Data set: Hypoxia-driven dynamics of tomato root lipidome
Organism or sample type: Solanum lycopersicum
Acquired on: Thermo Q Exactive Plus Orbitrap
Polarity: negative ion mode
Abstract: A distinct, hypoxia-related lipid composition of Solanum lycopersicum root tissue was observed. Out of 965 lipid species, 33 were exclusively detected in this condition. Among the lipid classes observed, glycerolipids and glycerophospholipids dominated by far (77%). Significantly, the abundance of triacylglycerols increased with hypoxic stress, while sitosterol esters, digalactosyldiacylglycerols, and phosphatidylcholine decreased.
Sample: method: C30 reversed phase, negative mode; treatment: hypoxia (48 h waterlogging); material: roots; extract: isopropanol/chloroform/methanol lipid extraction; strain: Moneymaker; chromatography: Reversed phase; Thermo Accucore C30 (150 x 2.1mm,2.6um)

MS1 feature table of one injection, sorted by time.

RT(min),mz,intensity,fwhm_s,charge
6.28,112.997,7.0e4,8,-
6.31,115.914,1.2e5,6,-
6.31,438.171,1.0e5,18,-
6.31,471.333,7.6e4,27,-
6.34,432.333,7.9e4,21,-
6.36,127.039,9.8e4,37,-
6.39,100.924,4.7e5,8,-
6.39,116.968,7.6e4,54,-
6.39,241.913,5.9e4,22,-
6.42,173.925,4.1e5,59,-
6.42,293.870,1.3e5,24,-
6.42,179.891,8.6e4,30,-
6.44,213.918,1.2e5,21,-
6.44,371.886,6.5e4,21,-
6.44,119.931,6.3e4,19,-
6.47,115.915,1.4e5,29,-
6.47,163.896,1.1e5,21,-
6.47,144.916,1.0e5,22,-
6.47,244.849,1.0e5,59,-
6.47,116.924,9.7e4,21,-
6.47,187.926,8.8e4,21,-
6.47,299.259,7.9e4,24,-
6.47,174.925,5.7e4,33,-
6.47,405.268,5.5e4,8,-
6.47,143.936,5.2e4,75,-
6.50,257.908,2.4e5,26,-
6.50,287.903,8.2e4,26,-
6.50,144.866,7.9e4,24,-
6.50,112.997,7.3e4,18,-
6.50,299.776,5.0e4,33,-
6.52,144.980,7.1e4,16,-
6.55,211.079,1.0e5,18,-
6.55,116.931,7.6e4,32,-
6.55,112.998,6.7e4,5,-
6.55,305.897,6.1e4,35,-
6.55,419.875,5.7e4,30,-
6.60,674.383,4.8e5,13,1
6.60,115.879,1.4e5,30,-
6.60,115.915,1.2e5,27,-
6.60,116.924,9.6e4,19,-
